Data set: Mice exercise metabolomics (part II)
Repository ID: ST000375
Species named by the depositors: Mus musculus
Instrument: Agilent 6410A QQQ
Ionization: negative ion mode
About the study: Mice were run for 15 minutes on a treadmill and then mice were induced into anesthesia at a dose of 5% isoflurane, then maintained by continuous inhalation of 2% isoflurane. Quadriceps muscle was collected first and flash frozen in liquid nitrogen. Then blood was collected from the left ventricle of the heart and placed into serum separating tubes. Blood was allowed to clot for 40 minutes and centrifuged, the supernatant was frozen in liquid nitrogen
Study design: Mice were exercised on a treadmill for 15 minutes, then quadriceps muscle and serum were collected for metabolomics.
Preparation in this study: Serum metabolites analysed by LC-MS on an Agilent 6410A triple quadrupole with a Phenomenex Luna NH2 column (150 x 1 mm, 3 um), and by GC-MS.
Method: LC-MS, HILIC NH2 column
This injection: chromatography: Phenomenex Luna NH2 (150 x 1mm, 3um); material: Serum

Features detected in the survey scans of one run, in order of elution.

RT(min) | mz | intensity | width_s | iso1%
4.49 | 444.217 | 1.5e3 | 7 | -
4.49 | 240.133 | 1.3e3 | 9 | -
4.51 | 367.114 | 1.3e3 | 15 | -
4.52 | 146.085 | 2.8e3 | 65 | -
4.52 | 301.097 | 2.0e3 | 13 | -
4.54 | 195.140 | 2.1e3 | 19 | -
4.54 | 271.099 | 1.7e3 | 14 | -
4.56 | 265.141 | 1.6e3 | 8 | -
4.56 | 392.202 | 1.3e3 | 36 | -
4.57 | 319.229 | 2.5e3 | 23 | 31
4.57 | 391.198 | 1.2e3 | 23 | -
4.57 | 185.156 | 1.2e3 | 40 | -
4.57 | 545.260 | 1.1e3 | 31 | -
4.59 | 225.187 | 2.7e3 | 15 | -
4.61 | 347.174 | 1.2e3 | 14 | -
4.62 | 507.275 | 2.4e3 | 28 | 36
4.62 | 445.225 | 1.1e3 | 7 | -
4.64 | 483.271 | 2.7e3 | 25 | -
4.64 | 117.072 | 1.4e3 | 13 | -
4.64 | 275.112 | 1.0e3 | 10 | -
4.66 | 208.071 | 2.8e3 | 14 | -
4.69 | 507.279 | 1.9e3 | 13 | 40
4.69 | 125.021 | 1.7e3 | 43 | -
4.69 | 145.052 | 1.6e3 | 55 | -
4.69 | 583.331 | 1.1e3 | 21 | -
4.71 | 159.068 | 1.4e3 | 65 | -
4.72 | 364.232 | 2.8e3 | 36 | -
4.74 | 213.187 | 3.5e3 | 27 | 22
4.74 | 245.108 | 1.4e3 | 18 | -
4.74 | 230.989 | 1.1e3 | 57 | -
4.74 | 265.102 | 1.1e3 | 9 | -
4.76 | 364.234 | 2.7e3 | 26 | -
4.77 | 241.099 | 3.5e3 | 37 | -
4.77 | 273.130 | 1.2e3 | 28 | -
4.79 | 239.080 | 3.6e3 | 23 | 15
4.79 | 399.125 | 1.6e3 | 13 | -
4.79 | 228.081 | 1.4e3 | 6 | -
4.79 | 87.011 | 1.3e3 | 75 | -
4.81 | 155.073 | 1.2e3 | 36 | -
4.82 | 321.048 | 1.8e3 | 12 | -
4.82 | 597.286 | 1.1e3 | 8 | -
4.84 | 373.185 | 1.4e3 | 17 | -
4.84 | 185.089 | 1.3e3 | 22 | -
4.84 | 389.191 | 1.2e3 | 22 | -
4.86 | 221.067 | 1.4e3 | 19 | -
4.86 | 460.206 | 1.0e3 | 26 | -
4.87 | 241.103 | 3.1e3 | 29 | -
4.87 | 343.141 | 2.3e3 | 87 | -
4.87 | 187.099 | 1.2e3 | 31 | -
4.89 | 215.095 | 2.1e3 | 100 | -
4.89 | 474.192 | 1.9e3 | 74 | -
4.89 | 347.178 | 1.2e3 | 7 | -
4.91 | 185.085 | 1.3e3 | 9 | -
4.92 | 292.172 | 2.6e3 | 39 | -
4.92 | 388.171 | 1.8e3 | 31 | -
4.92 | 407.199 | 1.0e3 | 17 | -
4.94 | 295.229 | 2.1e3 | 33 | -
4.94 | 242.088 | 1.8e3 | 11 | -
4.94 | 445.228 | 1.4e3 | 23 | 42
4.96 | 265.144 | 1.8e3 | 9 | -
4.96 | 117.071 | 1.7e3 | 20 | -
4.97 | 605.193 | 2.7e3 | 25 | -
4.97 | 389.186 | 1.3e3 | 15 | -
4.97 | 275.113 | 1.2e3 | 21 | -
4.97 | 460.196 | 1.0e3 | 21 | -
4.99 | 589.220 | 3.6e3 | 28 | -
4.99 | 295.232 | 2.0e3 | 8 | 24
4.99 | 625.234 | 1.6e3 | 27 | -
4.99 | 540.224 | 1.6e3 | 24 | -
4.99 | 211.065 | 1.0e3 | 10 | -
5.01 | 220.122 | 3.1e3 | 29 | -
5.01 | 259.123 | 1.6e3 | 42 | -
5.01 | 200.175 | 1.5e3 | 11 | -
5.02 | 171.104 | 1.2e3 | 9 | -
5.04 | 115.076 | 2.9e3 | 62 | -
5.04 | 269.128 | 2.0e3 | 19 | -
5.04 | 117.074 | 1.7e3 | 15 | -
5.04 | 280.984 | 1.3e3 | 29 | -
5.04 | 180.993 | 1.3e3 | 31 | -
5.04 | 742.270 | 1.2e3 | 22 | -
5.06 | 213.018 | 1.9e3 | 9 | -
5.07 | 188.989 | 2.9e3 | 14 | -
5.07 | 474.195 | 1.6e3 | 8 | -
5.07 | 180.063 | 1.4e3 | 15 | -
5.07 | 286.106 | 1.2e3 | 22 | -
5.07 | 391.199 | 1.2e3 | 19 | -
5.07 | 313.237 | 1.0e3 | 5 | -
5.09 | 215.041 | 1.2e3 | 20 | -
5.09 | 373.190 | 1.2e3 | 17 | -
5.09 | 758.244 | 1.1e3 | 27 | -
5.11 | 239.084 | 3.7e3 | 12 | 18
5.11 | 244.139 | 1.3e3 | 13 | -
5.11 | 173.049 | 1.3e3 | 11 | -
5.12 | 437.184 | 1.6e3 | 10 | -
5.12 | 267.116 | 1.5e3 | 9 | -
5.12 | 333.155 | 1.4e3 | 8 | -
5.14 | 284.270 | 1.8e3 | 15 | -
5.14 | 333.160 | 1.3e3 | 33 | -
5.14 | 403.198 | 1.1e3 | 16 | -
5.16 | 188.024 | 1.5e3 | 30 | -
5.16 | 391.202 | 1.2e3 | 9 | -
5.16 | 415.197 | 1.0e3 | 5 | -
5.16 | 171.009 | 1.0e3 | 12 | -
5.17 | 305.100 | 2.2e3 | 31 | -
5.17 | 265.148 | 1.7e3 | 13 | -
5.17 | 155.074 | 1.4e3 | 33 | -
5.17 | 185.085 | 1.4e3 | 9 | -
5.17 | 230.988 | 1.4e3 | 21 | -
5.17 | 403.205 | 1.1e3 | 8 | -
5.19 | 505.271 | 1.0e3 | 6 | -
5.21 | 317.130 | 3.1e3 | 8 | -
5.21 | 269.127 | 1.2e3 | 6 | -
5.22 | 242.085 | 2.8e3 | 28 | -
5.22 | 221.070 | 1.9e3 | 29 | -
5.24 | 188.029 | 1.4e3 | 16 | -
5.24 | 180.997 | 1.3e3 | 19 | -
5.24 | 344.136 | 1.2e3 | 24 | -
5.24 | 273.136 | 1.2e3 | 9 | -
5.24 | 444.227 | 1.1e3 | 12 | -
5.27 | 185.157 | 2.4e3 | 34 | -
5.27 | 328.098 | 2.0e3 | 52 | -
5.27 | 248.037 | 1.8e3 | 28 | -
5.27 | 376.149 | 1.8e3 | 30 | -
5.27 | 334.154 | 1.5e3 | 34 | -
5.27 | 164.190 | 1.2e3 | 14 | -
5.27 | 321.072 | 1.1e3 | 32 | -
5.27 | 377.178 | 1.0e3 | 8 | -
5.29 | 305.103 | 1.8e3 | 18 | -
5.29 | 269.240 | 1.8e3 | 12 | -
5.29 | 185.090 | 1.1e3 | 8 | -
5.31 | 227.205 | 3.6e3 | 77 | -
5.31 | 317.134 | 2.9e3 | 24 | -
5.31 | 168.023 | 1.9e3 | 46 | -
5.31 | 209.074 | 1.7e3 | 89 | -
5.31 | 331.156 | 1.2e3 | 8 | -
5.32 | 271.230 | 1.7e3 | 32 | -
5.34 | 147.049 | 3.0e3 | 31 | -
5.34 | 236.109 | 2.4e3 | 21 | -
5.34 | 356.144 | 2.2e3 | 27 | -
5.34 | 330.985 | 1.0e3 | 93 | -
5.36 | 161.048 | 3.0e3 | 68 | -
5.36 | 220.140 | 2.2e3 | 8 | -
5.36 | 230.993 | 1.5e3 | 29 | -
5.37 | 246.079 | 1.4e3 | 27 | -
5.37 | 506.198 | 1.3e3 | 24 | -
5.37 | 143.038 | 1.1e3 | 67 | -
5.39 | 204.085 | 2.8e3 | 27 | -
5.39 | 131.067 | 1.5e3 | 12 | -
5.39 | 280.987 | 1.2e3 | 19 | -
5.41 | 271.093 | 2.3e3 | 11 | -
5.41 | 326.018 | 1.1e3 | 12 | -
5.42 | 221.157 | 2.6e3 | 11 | -
5.42 | 176.987 | 2.0e3 | 68 | -
5.42 | 275.111 | 1.4e3 | 15 | -
5.42 | 374.131 | 1.4e3 | 26 | -
5.44 | 225.081 | 1.9e3 | 20 | -
5.44 | 168.021 | 1.6e3 | 17 | -
5.44 | 374.127 | 1.4e3 | 19 | -
5.44 | 391.193 | 1.3e3 | 6 | -
5.44 | 490.166 | 1.2e3 | 15 | -
5.46 | 404.109 | 2.6e3 | 30 | -
5.46 | 447.232 | 1.3e3 | 25 | -
5.46 | 435.227 | 1.0e3 | 10 | -
5.47 | 377.090 | 2.4e3 | 24 | -
5.47 | 188.034 | 1.3e3 | 12 | -
5.47 | 331.160 | 1.1e3 | 6 | -
5.49 | 359.182 | 1.1e3 | 18 | -
5.49 | 180.993 | 1.1e3 | 18 | -
5.51 | 174.961 | 1.2e3 | 52 | -
5.52 | 265.150 | 2.4e3 | 19 | -
5.52 | 269.247 | 2.0e3 | 31 | -
5.54 | 221.073 | 2.0e3 | 6 | -
5.54 | 284.272 | 1.8e3 | 75 | -
5.54 | 127.043 | 1.2e3 | 9 | -
5.54 | 211.069 | 1.0e3 | 12 | -
5.56 | 271.099 | 2.2e3 | 51 | -
5.56 | 253.026 | 1.1e3 | 25 | -
5.56 | 211.074 | 1.0e3 | 10 | -
5.57 | 333.157 | 1.5e3 | 16 | -
5.57 | 277.134 | 1.1e3 | 24 | -
5.59 | 241.104 | 2.6e3 | 14 | -
5.59 | 177.046 | 2.1e3 | 59 | -
5.59 | 360.123 | 2.0e3 | 34 | -
5.59 | 243.053 | 1.4e3 | 13 | -
5.59 | 138.024 | 1.2e3 | 26 | -
5.59 | 379.094 | 1.2e3 | 40 | -
5.62 | 188.037 | 1.6e3 | 11 | -
5.62 | 231.090 | 1.4e3 | 46 | -
5.62 | 331.153 | 1.0e3 | 7 | -
5.64 | 172.145 | 1.1e3 | 22 | -
5.66 | 345.156 | 1.5e3 | 18 | -
5.66 | 215.099 | 1.5e3 | 15 | -
5.66 | 316.122 | 1.3e3 | 11 | -
5.66 | 431.223 | 1.1e3 | 19 | -
5.66 | 421.211 | 1.1e3 | 31 | -
5.66 | 115.046 | 1.0e3 | 12 | -
5.67 | 275.114 | 1.8e3 | 19 | -
5.67 | 129.061 | 1.7e3 | 18 | -
5.67 | 179.063 | 1.7e3 | 7 | -
5.67 | 373.189 | 1.3e3 | 36 | -
